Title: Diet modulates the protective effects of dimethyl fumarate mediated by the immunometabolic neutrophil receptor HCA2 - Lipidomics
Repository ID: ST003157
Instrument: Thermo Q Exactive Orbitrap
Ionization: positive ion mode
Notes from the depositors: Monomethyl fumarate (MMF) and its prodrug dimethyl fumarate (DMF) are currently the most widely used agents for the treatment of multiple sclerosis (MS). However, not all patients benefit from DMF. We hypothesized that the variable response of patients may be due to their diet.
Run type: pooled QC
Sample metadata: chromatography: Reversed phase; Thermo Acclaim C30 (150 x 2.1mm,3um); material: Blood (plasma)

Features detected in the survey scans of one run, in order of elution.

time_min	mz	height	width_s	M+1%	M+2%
6.27	776.5795	6.1e5	14	-	-
6.27	606.4764	5.8e5	10	38	-
6.27	683.5103	5.6e5	12	39	-
6.27	756.5055	4.5e5	39	-	-
6.27	693.5546	3.7e5	12	36	-
6.27	934.9575	2.9e5	36	87	-
6.27	734.2411	2.6e5	41	64	-
6.29	957.9676	1.2e6	56	152	-
6.29	774.5650	1.2e6	21	46	-
6.29	943.2922	1.2e6	58	69	-
6.29	973.9837	8.7e5	29	101	-
6.32	699.5443	2.5e5	26	49	-
6.35	959.3082	7.5e5	29	105	-
6.35	852.5546	4.3e5	16	59	-
6.35	428.3887	4.3e5	9	-	-
6.35	725.5599	3.8e5	13	43	-
6.35	960.3159	3.6e5	23	-	-
6.35	585.4128	2.9e5	7	36	-
6.35	446.3992	2.7e5	9	-	-
6.38	943.6271	1.6e6	43	86	-
6.38	850.2529	1.3e6	10	79	72
6.38	928.6171	9.6e5	56	144	-
6.38	959.9806	6.0e5	25	-	-
6.38	706.5470	3.8e5	10	41	-
6.38	776.8650	2.6e5	16	76	-
6.38	526.4833	2.5e5	10	-	-
6.42	686.1831	6.3e5	11	63	41
6.42	914.9457	5.8e5	48	-	-
6.42	1138.7578	5.1e5	10	76	33
6.42	1159.6864	4.0e5	10	66	31
6.42	1143.7123	2.8e5	8	84	38
6.45	691.5393	1.4e6	11	44	-
6.45	1358.7815	4.3e5	10	79	33
6.48	752.5237	9.5e5	16	47	-
6.48	655.4915	3.7e5	16	43	-
6.48	713.5211	3.4e5	11	42	-
6.48	571.4731	2.5e5	10	43	-
6.51	913.9414	7.4e5	67	159	-
6.51	899.2661	6.1e5	58	170	-
6.51	856.5138	4.5e5	10	52	-
6.51	930.6306	3.9e5	26	-	-
6.51	626.2162	3.7e5	8	58	-
6.51	687.5443	3.1e5	19	41	-
6.54	576.4661	1.5e6	10	37	6
6.54	620.4301	8.3e5	10	35	-
6.54	884.5901	5.7e5	63	139	-
6.54	598.4481	5.3e5	10	36	-
6.54	930.2948	5.3e5	28	-	-
6.54	722.5340	5.2e5	13	-	-
6.54	558.4556	3.0e5	8	42	-
6.56	914.6106	9.8e5	45	44	9
6.56	915.2822	4.4e5	35	98	-
6.56	869.9148	4.0e5	56	131	-
6.59	592.4706	1.0e6	15	32	-
6.59	439.3782	7.0e5	10	30	-
6.59	547.3583	2.9e5	10	-	-
6.59	870.9187	2.7e5	48	-	-
6.62	479.3709	1.1e7	10	31	5
6.62	935.7535	2.9e6	10	59	18
6.62	495.3447	6.3e5	10	-	-
6.62	885.9314	2.8e5	30	82	-
6.64	594.4497	2.7e6	13	33	7
6.64	828.5548	2.5e6	15	55	-
6.64	447.3446	1.1e6	24	27	-
6.64	616.4318	4.2e5	11	43	-
6.64	712.5339	4.0e5	10	-	-
6.64	567.4385	2.9e5	13	38	-
6.64	850.5372	2.8e5	18	-	-
6.67	717.5550	3.1e6	10	44	11
6.67	739.5369	6.1e5	12	-	-
6.67	870.5842	4.4e5	47	37	-
6.70	620.4921	6.0e5	10	-	-
6.70	835.9035	2.6e5	20	140	-
6.73	566.4547	1.6e6	18	33	6
6.73	1261.7642	6.8e5	11	58	26
6.73	885.5943	3.2e5	50	54	-
6.75	469.3290	9.2e5	11	30	-
6.75	1283.7459	3.1e5	11	75	27
6.79	878.5703	3.0e6	13	59	18
6.79	1023.7018	2.7e5	27	116	-
6.81	728.5229	2.4e6	33	47	-
6.81	832.5126	8.5e5	13	54	-
6.81	647.5038	2.7e5	13	45	-
6.85	807.2208	5.3e5	16	-	-
6.85	599.4281	5.1e5	9	-	-
6.85	821.2282	4.1e5	15	127	-
6.85	1001.6876	3.4e5	21	123	-
6.87	817.6425	5.0e5	11	46	-
6.87	900.5538	5.0e5	17	45	-
6.87	980.6775	3.1e5	22	-	-
6.87	855.2392	2.9e5	63	-	-
6.91	765.5128	2.0e6	11	39	-
6.91	512.4669	7.6e5	14	38	-
6.91	469.3646	6.3e5	11	36	-
6.91	833.5008	5.1e5	9	42	-
6.91	901.4868	4.8e5	11	51	-
6.91	750.5046	4.2e5	28	71	-
6.91	969.4745	3.4e5	11	-	-
6.91	782.5029	3.3e5	11	49	-
6.91	755.4841	3.1e5	8	-	-
6.91	675.5919	2.8e5	8	-	-
6.91	840.8980	2.6e5	41	81	-
6.94	800.5192	5.3e6	14	50	-
6.94	772.5485	2.8e6	17	45	-
6.94	713.4988	8.3e5	11	33	-
6.94	638.4517	8.2e5	12	30	17
6.94	806.8861	8.1e5	20	14	-
6.94	868.5077	7.9e5	12	48	-
6.94	657.5324	4.4e5	12	50	-
6.94	979.6728	3.9e5	19	113	-
6.94	710.5173	3.6e5	9	-	-
6.94	1518.8533	3.3e5	11	74	-
6.99	810.5285	1.4e6	11	34	-
6.99	788.5466	1.3e6	11	44	-
6.99	822.5633	1.1e6	17	41	-
6.99	777.8690	7.6e5	14	-	-
6.99	794.5301	7.5e5	15	51	-
6.99	791.8759	7.4e5	15	98	-
6.99	804.6130	6.3e5	11	-	-
6.99	766.5667	5.3e5	9	47	-
6.99	958.1601	4.7e5	21	-	-
6.99	498.2873	4.2e5	9	-	-
6.99	878.5162	4.0e5	6	-	-
6.99	809.5877	2.8e5	11	-	-
6.99	1540.8331	2.6e5	11	80	-
7.03	783.5919	1.6e6	11	57	18
7.03	777.2007	8.1e5	18	48	-
7.03	1215.7659	6.8e5	17	73	-
7.03	480.2772	6.7e5	9	31	-
7.03	770.5310	4.1e5	21	64	-
7.05	1394.7749	7.5e6	14	70	31
7.05	1389.8201	5.4e6	11	74	35
7.05	608.4640	3.3e6	14	37	8
7.05	768.4751	1.8e6	17	42	-
7.05	748.5481	1.2e6	14	-	-
7.05	1416.7551	1.0e6	11	97	-
7.05	1210.8132	1.0e6	18	67	31
7.05	630.4462	8.5e5	14	-	-
7.05	521.3806	6.5e5	10	-	-
7.05	716.4615	6.1e5	17	54	-
7.05	516.4255	4.4e5	10	-	-
7.05	1484.7441	4.1e5	14	-	-
7.05	531.4008	3.6e5	12	-	-
7.05	1134.7735	3.1e5	15	80	-
7.05	785.4645	2.8e5	14	-	-
7.05	881.5137	2.6e5	9	-	-
7.05	816.5508	2.5e5	15	-	-
7.10	876.5499	1.1e7	14	54	16
7.10	944.5377	9.7e5	17	84	22
7.10	762.5262	9.2e5	17	124	-
7.10	599.5025	8.9e5	11	50	-
7.10	1354.7825	6.7e5	11	70	73
7.10	719.8729	6.4e5	11	-	-
7.10	892.5240	6.3e5	9	57	-
7.10	957.6594	6.2e5	19	37	-
7.10	678.5667	5.0e5	10	-	-
7.10	641.4140	4.1e5	14	-	-
7.10	1482.0430	3.5e5	17	97	-
7.10	1377.9874	3.3e5	11	-	-
7.10	846.5616	3.2e5	32	-	-
7.15	826.5341	1.3e7	17	48	-
7.15	705.5526	4.1e6	12	51	12
7.15	798.5630	2.8e6	20	47	-
7.15	894.5220	1.6e6	17	46	-
7.15	739.5128	1.3e6	16	42	14
7.15	494.5649	1.1e6	11	-	-
7.15	727.5351	1.1e6	12	-	-
7.15	664.4666	1.0e6	11	36	-
7.15	747.8498	9.9e5	20	103	-
7.15	820.5450	7.9e5	20	-	-
7.15	1527.0853	7.8e5	16	75	45
7.15	842.5085	5.6e5	20	49	-
7.15	1503.0833	5.3e5	11	-	-
7.15	927.5011	4.7e5	20	-	-
7.15	935.6464	3.3e5	25	142	-
7.17	726.5030	1.3e7	13	41	11
7.17	791.5271	2.6e6	16	38	-
7.17	874.5557	1.8e6	13	62	-
7.17	1424.0912	1.1e6	11	89	-
7.17	776.5735	9.7e5	27	-	-
7.17	896.5344	8.9e5	13	44	-
7.17	719.5677	8.8e5	17	-	-
7.17	683.5476	6.9e5	13	-	-
7.17	1427.0504	6.6e5	11	83	-
7.17	766.5369	6.2e5	17	-	-
7.17	859.5153	6.1e5	13	-	-
7.17	808.5136	5.8e5	17	39	-
7.17	742.4771	5.2e5	13	-	-
7.17	1112.7572	3.1e5	16	118	-
7.22	634.4797	1.3e6	13	31	-
7.22	794.4911	1.3e6	16	43	-
7.22	1169.7152	9.7e5	13	70	22
7.22	1430.8349	8.9e5	13	83	49
7.22	1452.8138	6.2e5	11	-	-
7.22	880.5829	6.1e5	16	-	-
7.22	1090.7452	4.9e5	20	100	-
7.22	647.5031	4.4e5	13	-	-
7.22	913.6280	3.7e5	22	101	-
7.22	958.6199	3.6e5	18	56	-
7.22	936.6087	3.3e5	20	107	-
